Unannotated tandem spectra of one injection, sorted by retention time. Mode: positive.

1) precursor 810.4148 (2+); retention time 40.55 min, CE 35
ions = [(665.8420,38),(679.8397,90),(680.3415,75),(680.8420,28),(736.3820,100),(736.8825,84),(737.3841,38),(1164.5908,50),(1165.5951,33),(1221.6129,29)]

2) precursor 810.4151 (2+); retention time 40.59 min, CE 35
ions = [(665.8419,22),(666.3431,18),(679.8396,70),(680.3414,52),(680.8420,19),(736.3818,100),(736.8826,71),(737.3842,25),(1164.5906,33),(1165.5951,20)]

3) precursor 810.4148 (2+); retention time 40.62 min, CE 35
ions = [(665.8421,42),(666.3434,31),(679.8397,100),(680.3413,78),(736.3819,91),(736.8824,77),(737.3840,37),(1164.5906,57),(1165.5952,37),(1221.6127,36)]

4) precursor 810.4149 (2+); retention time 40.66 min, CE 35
ions = [(665.8425,34),(666.3437,27),(679.8401,90),(680.3418,68),(736.3824,100),(736.8829,82),(737.3847,37),(1164.5918,48),(1165.5963,30),(1221.6135,28)]

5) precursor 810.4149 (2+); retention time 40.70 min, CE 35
ions = [(665.8421,21),(666.3431,18),(679.8397,67),(680.3413,54),(680.8419,19),(736.3818,100),(736.8824,69),(737.3844,24),(1164.5909,33),(1165.5953,21)]

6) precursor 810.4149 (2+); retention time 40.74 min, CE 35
ions = [(665.8422,22),(666.3437,17),(679.8397,67),(680.3414,51),(680.8421,18),(736.3819,100),(736.8823,68),(737.3844,24),(1164.5909,32),(1165.5948,19)]

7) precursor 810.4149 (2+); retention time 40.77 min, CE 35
ions = [(665.8412,20),(679.8395,67),(680.3412,48),(680.8420,17),(722.3840,16),(736.3818,100),(736.8825,68),(737.3843,24),(1164.5911,31),(1165.5945,19)]

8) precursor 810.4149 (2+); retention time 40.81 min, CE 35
ions = [(665.8419,32),(666.3434,23),(679.8395,82),(680.3412,67),(736.3818,100),(736.8822,78),(737.3842,32),(1164.5907,44),(1165.5952,29),(1221.6123,25)]

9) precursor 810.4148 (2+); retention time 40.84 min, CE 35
ions = [(665.8417,22),(666.3433,18),(679.8396,70),(680.3413,53),(680.8422,20),(736.3819,100),(736.8823,68),(737.3843,24),(1164.5908,33),(1165.5952,21)]

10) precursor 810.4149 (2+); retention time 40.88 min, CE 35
ions = [(665.8420,23),(666.3431,18),(679.8395,72),(680.3414,52),(680.8418,19),(736.3818,100),(736.8824,68),(737.3845,24),(1164.5907,32),(1165.5952,21)]

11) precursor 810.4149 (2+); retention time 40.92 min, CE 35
ions = [(665.8420,29),(666.3433,23),(679.8397,81),(680.3414,59),(680.8420,22),(736.3820,100),(736.8824,72),(737.3843,29),(1164.5912,40),(1165.5950,25)]

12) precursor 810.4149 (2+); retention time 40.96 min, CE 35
ions = [(665.8421,20),(679.8397,69),(680.3414,51),(680.8419,18),(722.3837,15),(736.3818,100),(736.8824,70),(737.3843,25),(1164.5912,31),(1165.5955,20)]

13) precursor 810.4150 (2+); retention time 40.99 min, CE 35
ions = [(665.8420,30),(666.3431,24),(679.8396,85),(680.3412,63),(680.8417,24),(736.3818,100),(736.8822,79),(737.3843,31),(1164.5906,42),(1165.5951,28)]

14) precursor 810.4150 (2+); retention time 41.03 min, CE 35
ions = [(665.8419,23),(666.3431,18),(679.8396,72),(680.3413,52),(680.8414,19),(736.3818,100),(736.8823,69),(737.3845,25),(1164.5909,34),(1165.5947,22)]

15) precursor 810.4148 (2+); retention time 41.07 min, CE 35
ions = [(665.8422,27),(666.3432,21),(679.8397,77),(680.3414,61),(680.8419,22),(736.3820,100),(736.8824,73),(737.3844,27),(1164.5911,38),(1165.5956,24)]

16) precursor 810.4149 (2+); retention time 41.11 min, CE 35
ions = [(665.8422,46),(666.3435,35),(679.8397,100),(680.3413,79),(680.8416,32),(736.3818,80),(736.8824,68),(1164.5906,64),(1165.5950,41),(1221.6125,42)]

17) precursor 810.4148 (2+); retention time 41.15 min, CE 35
ions = [(665.8419,33),(666.3433,25),(679.8396,87),(680.3412,65),(736.3819,100),(736.8823,80),(737.3843,35),(1164.5909,45),(1165.5950,30),(1221.6127,25)]

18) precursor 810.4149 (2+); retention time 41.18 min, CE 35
ions = [(665.8421,31),(666.3433,24),(679.8397,83),(680.3414,64),(680.8420,22),(736.3819,100),(736.8823,77),(737.3842,31),(1164.5909,41),(1165.5952,27)]

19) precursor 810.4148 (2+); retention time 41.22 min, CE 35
ions = [(665.8422,37),(666.3431,27),(679.8397,93),(680.3412,72),(736.3818,100),(736.8822,80),(737.3842,37),(1164.5907,50),(1165.5950,33),(1221.6128,30)]

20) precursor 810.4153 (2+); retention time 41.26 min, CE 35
ions = [(665.8422,35),(679.8397,89),(680.3412,71),(680.8419,27),(736.3819,100),(736.8823,81),(737.3842,36),(1164.5909,48),(1165.5953,30),(1221.6128,27)]

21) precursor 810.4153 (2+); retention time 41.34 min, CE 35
ions = [(665.8349,21),(666.3365,17),(679.8326,68),(680.3344,50),(680.8351,17),(736.3744,100),(736.8749,69),(737.3771,27),(1164.5792,32),(1165.5835,19)]

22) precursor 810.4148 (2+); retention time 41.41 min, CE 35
ions = [(665.8419,37),(679.8395,94),(680.3412,73),(680.8416,28),(736.3817,100),(736.8821,81),(737.3838,36),(1164.5906,51),(1165.5950,33),(1221.6123,30)]

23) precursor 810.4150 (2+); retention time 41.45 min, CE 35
ions = [(665.8421,32),(666.3432,24),(679.8396,84),(680.3413,65),(736.3819,100),(736.8824,75),(737.3843,32),(1164.5909,43),(1165.5953,27),(1221.6128,24)]

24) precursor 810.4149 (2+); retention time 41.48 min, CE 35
ions = [(665.8421,47),(666.3434,35),(679.8396,100),(680.3412,80),(736.3819,84),(736.8823,70),(737.3840,33),(1164.5905,62),(1165.5947,41),(1221.6124,40)]

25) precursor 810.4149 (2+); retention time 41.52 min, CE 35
ions = [(665.8419,21),(679.8398,63),(680.3412,51),(680.8412,17),(722.3843,16),(736.3818,100),(736.8824,64),(737.3844,23),(1164.5903,30),(1165.5959,17)]

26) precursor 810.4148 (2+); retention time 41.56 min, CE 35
ions = [(665.8422,42),(679.8397,99),(680.3414,80),(680.8417,31),(736.3819,100),(736.8823,85),(737.3841,39),(1164.5909,55),(1165.5952,37),(1221.6127,33)]

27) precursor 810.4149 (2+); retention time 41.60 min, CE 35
ions = [(665.8422,31),(666.3432,25),(679.8397,87),(680.3412,65),(736.3819,100),(736.8823,77),(737.3842,33),(1164.5909,44),(1165.5950,29),(1221.6128,26)]

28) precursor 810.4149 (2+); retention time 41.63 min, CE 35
ions = [(665.8421,42),(666.3436,31),(679.8397,100),(680.3414,80),(736.3820,92),(736.8825,77),(737.3840,36),(1164.5908,59),(1165.5951,38),(1221.6130,37)]

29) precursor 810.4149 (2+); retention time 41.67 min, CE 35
ions = [(665.8419,24),(666.3430,19),(679.8394,72),(680.3410,56),(680.8417,20),(736.3816,100),(736.8821,70),(737.3841,27),(1164.5906,36),(1165.5950,22)]

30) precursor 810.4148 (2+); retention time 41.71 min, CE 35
ions = [(665.8420,29),(666.3433,23),(679.8397,82),(680.3412,63),(680.8417,22),(736.3818,100),(736.8823,74),(737.3842,31),(1164.5909,39),(1165.5951,26)]

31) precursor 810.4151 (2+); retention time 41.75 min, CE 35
ions = [(665.8420,31),(666.3433,23),(679.8396,83),(680.3412,64),(736.3818,100),(736.8822,76),(737.3842,32),(1164.5908,42),(1165.5950,27),(1221.6124,23)]

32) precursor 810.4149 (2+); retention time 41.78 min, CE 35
ions = [(665.8420,23),(666.3433,19),(679.8396,73),(680.3412,54),(680.8419,20),(736.3818,100),(736.8823,69),(737.3845,24),(1164.5907,35),(1165.5950,22)]

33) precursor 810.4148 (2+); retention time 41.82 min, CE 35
ions = [(665.8419,35),(666.3434,26),(679.8397,90),(680.3412,69),(736.3820,100),(736.8823,79),(737.3841,36),(1164.5908,48),(1165.5952,31),(1221.6124,28)]

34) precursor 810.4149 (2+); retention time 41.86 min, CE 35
ions = [(665.8420,45),(666.3434,33),(679.8397,100),(680.3412,81),(736.3819,98),(736.8823,81),(737.3840,38),(1164.5907,58),(1165.5951,37),(1221.6127,37)]

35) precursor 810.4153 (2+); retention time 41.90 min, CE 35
ions = [(665.8417,21),(666.3433,17),(679.8395,69),(680.3413,50),(680.8420,17),(736.3818,100),(736.8823,71),(737.3848,26),(1164.5909,31),(1165.5955,19)]

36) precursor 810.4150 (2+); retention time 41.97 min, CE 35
ions = [(665.8420,40),(679.8397,98),(680.3414,79),(680.8417,30),(736.3818,100),(736.8823,83),(737.3840,38),(1164.5907,55),(1165.5953,36),(1221.6127,34)]

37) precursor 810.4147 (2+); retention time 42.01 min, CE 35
ions = [(665.8419,23),(666.3433,17),(679.8397,69),(680.3413,53),(680.8422,18),(736.3818,100),(736.8824,70),(737.3845,25),(1164.5908,34),(1165.5950,21)]

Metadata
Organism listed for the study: Chlamydomonas reinhardtii
Mass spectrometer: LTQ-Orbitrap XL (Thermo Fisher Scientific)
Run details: organism: Chlamydomonas reinhardtii; strain: C-9
Project: Chlamydomonas reinhardtii metabolite analysis
